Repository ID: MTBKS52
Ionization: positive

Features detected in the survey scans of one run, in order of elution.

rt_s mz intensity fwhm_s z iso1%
784 125.967 9.1e0 5 - -
784 146.995 5.1e0 4 - -
785 137.975 2.2e1 3 - -
785 153.964 8.1e0 4 - -
785 273.159 5.1e0 4 - -
785 531.402 1.2e1 4 - -
785 124.966 7.1e0 5 - -
785 429.313 6.1e0 4 - -
786 144.992 1.3e1 8 - -
786 110.940 6.1e0 3 - -
786 575.422 6.1e0 4 - -
786 111.953 4.1e0 4 - -
786 165.993 2.1e1 4 - -
787 156.987 1.4e1 4 - -
787 284.923 1.2e1 5 - -
788 153.979 7.4e0 4 - -
788 164.003 6.0e0 5 - -
788 165.989 1.8e1 6 - -
788 101.011 1.0e1 8 - -
789 140.959 1.5e1 5 - -
789 137.970 1.3e1 4 - -
789 246.889 5.1e0 3 - -
790 128.957 1.0e1 6 - -
791 149.033 8.1e0 5 - -
791 245.882 1.7e1 6 - -
791 715.182 5.9e0 4 - -
792 338.350 8.5e0 4 - -
792 526.442 6.1e0 5 - -
792 182.189 5.1e0 6 - -
792 112.978 6.1e0 3 - -
792 100.957 5.1e0 4 - -
792 111.679 4.4e0 5 - -
793 158.009 5.1e0 6 - -
793 108.967 8.1e0 6 - -
793 101.973 8.1e0 3 - -
793 108.025 5.1e0 3 - -
794 141.002 3.7e1 15 - -
794 149.022 5.1e0 4 - -
794 290.619 8.3e0 3 - -
795 101.077 1.7e1 7 - -
795 313.908 1.2e1 4 - -
795 570.477 1.0e1 4 - -
795 126.978 8.9e0 7 - -
795 282.913 9.1e0 5 - -
796 506.253 8.1e0 4 - -
796 466.272 2.3e1 4 - -
797 114.019 1.0e1 6 - -
797 537.198 1.7e1 4 - -
797 313.279 1.0e1 3 - -
797 153.960 7.3e0 5 - -
797 270.610 7.1e0 3 - -
797 491.182 5.1e0 3 - -
798 539.190 3.6e1 6 - -
798 270.101 2.2e1 12 - -
798 158.966 2.1e1 4 - -
798 165.993 1.9e1 7 - -
798 149.984 4.1e0 5 - -
798 448.268 1.5e1 7 - -
798 540.214 1.2e1 4 - -
799 186.987 3.4e1 7 - -
799 154.974 2.0e1 7 - -
799 484.272 7.1e0 4 - -
799 114.014 8.1e0 6 - -
800 483.281 3.0e1 11 - -
801 154.971 1.6e1 4 - -
801 156.998 9.2e0 3 - -
801 101.512 1.6e1 8 - -
801 137.965 1.1e1 4 - -
802 243.894 3.6e1 3 - -
802 145.960 1.9e1 4 - -
802 578.202 1.6e1 7 - -
802 125.969 1.4e1 7 - -
802 102.513 7.1e0 4 - -
803 113.021 2.9e1 3 - -
803 337.288 2.0e1 4 - -
804 155.969 6.1e0 5 - -
806 312.273 3.7e1 4 - -
806 101.072 2.0e1 5 - -
806 256.922 1.4e1 4 - -
807 101.011 1.0e1 15 - -
807 186.003 8.1e0 3 - -
807 223.996 3.2e1 23 - -
807 145.960 2.0e1 4 - -
808 639.138 1.4e1 4 - -
808 448.278 9.1e0 6 - -
808 114.020 9.1e0 6 - -
808 247.880 8.1e0 4 - -
809 165.993 1.9e1 7 - -
809 117.964 1.6e1 17 - -
809 102.128 9.1e0 4 - -
809 159.971 6.1e0 4 - -
810 142.992 2.0e1 5 - -
810 156.991 7.8e0 5 - -
811 100.015 1.8e1 7 - -
811 102.132 7.1e0 3 - -
811 138.983 1.2e1 7 - -
811 286.911 6.1e0 4 - -
812 243.891 4.1e1 6 - -
813 447.261 3.9e1 3 - -
813 241.891 2.6e1 6 - -
813 111.118 7.5e0 4 - -
813 167.997 6.1e0 6 - -
813 113.519 5.1e0 3 - -
813 101.510 1.3e1 4 - -
814 270.103 1.8e1 8 - -
814 158.968 1.1e1 3 - -
814 473.269 9.1e0 6 - -
814 158.009 7.1e0 6 - -
815 578.200 1.1e1 6 - -
815 117.959 8.3e0 6 - -
816 483.281 2.3e1 4 - -
816 658.527 5.1e0 5 - -
816 337.283 9.1e0 4 - -
816 146.986 6.0e0 7 - -
817 312.273 2.9e1 4 - -
817 539.198 3.0e1 6 - -
817 245.890 1.9e1 5 - -
818 682.147 5.1e0 4 - -
818 125.972 1.5e1 6 - -
819 312.266 3.2e1 6 - -
819 145.957 1.8e1 3 - -
819 639.138 5.7e0 3 - -
819 141.961 3.8e1 5 - -
819 270.096 1.8e1 4 - -
819 188.985 6.1e0 9 - -
820 113.967 2.0e1 7 - -
820 186.985 2.9e1 5 - -
821 223.992 2.8e1 3 - -
821 142.997 2.3e1 9 - -
821 101.075 1.8e1 7 - -
821 336.337 9.1e0 5 - -
821 130.969 6.1e0 4 - -
821 108.024 5.1e0 4 - -
822 243.890 4.0e1 6 - -
822 144.987 1.3e1 4 - -
822 166.992 5.1e0 4 - -
823 114.019 1.3e1 4 - -
823 103.961 5.1e0 3 - -
824 145.964 2.4e1 5 - -
824 141.965 3.6e1 8 - -
825 112.521 2.9e1 14 - -
825 153.990 5.1e0 7 - -
826 117.963 1.2e1 3 - -
826 112.970 1.0e1 6 - -
826 417.254 7.1e0 3 - -
826 182.190 6.1e0 3 - -
827 113.968 2.3e1 26 - -
827 101.511 1.2e1 5 - -
827 137.972 1.2e1 7 - -
827 101.509 1.2e1 6 - -
827 313.916 1.1e1 5 - -
827 927.246 5.1e0 4 - -
829 183.981 7.1e0 5 - -
829 108.024 5.1e0 5 - -
830 141.001 4.3e1 13 - -
830 186.985 3.1e1 2 - -
830 244.895 1.1e1 5 - -
830 101.971 9.1e0 2 - -
830 101.013 1.2e1 6 - -
831 110.024 2.6e1 4 - -
831 145.960 2.6e1 6 - -
831 614.504 8.1e0 3 - -
832 165.995 2.4e1 8 - -
832 101.074 2.0e1 9 - -
833 161.973 4.4e0 4 - -
833 124.965 5.1e0 4 - -
834 225.001 1.1e1 4 - -
834 114.021 1.1e1 9 - -
834 186.982 3.2e1 6 - -
834 284.919 1.9e1 6 - -
835 141.959 2.3e1 4 - -
835 100.966 1.4e1 3 - -
836 243.895 4.1e1 6 - -
836 144.991 1.4e1 3 - -
836 258.921 6.1e0 5 - -
836 138.980 1.8e1 6 - -
836 286.915 1.3e1 6 - -
836 110.520 5.1e0 6 - -
837 165.998 2.0e1 6 - -
837 663.438 5.4e0 3 - -
838 182.970 4.5e1 2 - -
838 113.020 2.4e1 4 - -
838 142.992 2.1e1 11 - -
838 450.431 5.1e0 4 - -
839 245.892 2.3e1 12 - -
839 658.518 1.5e1 8 - -
839 295.908 5.1e0 3 - -
839 137.965 1.2e1 4 - -
840 141.994 2.5e1 3 - -
840 100.966 8.8e0 5 - -
840 578.573 8.1e0 4 - -
840 112.745 5.1e0 4 - -
840 113.518 8.0e0 5 - -
840 590.582 6.1e0 4 - -
841 141.964 3.7e1 3 - -
841 113.018 3.6e1 19 - -
841 179.000 8.1e0 6 - -
842 313.917 1.2e1 4 - -
842 102.095 9.1e0 15 - -
842 112.522 3.5e1 16 - -
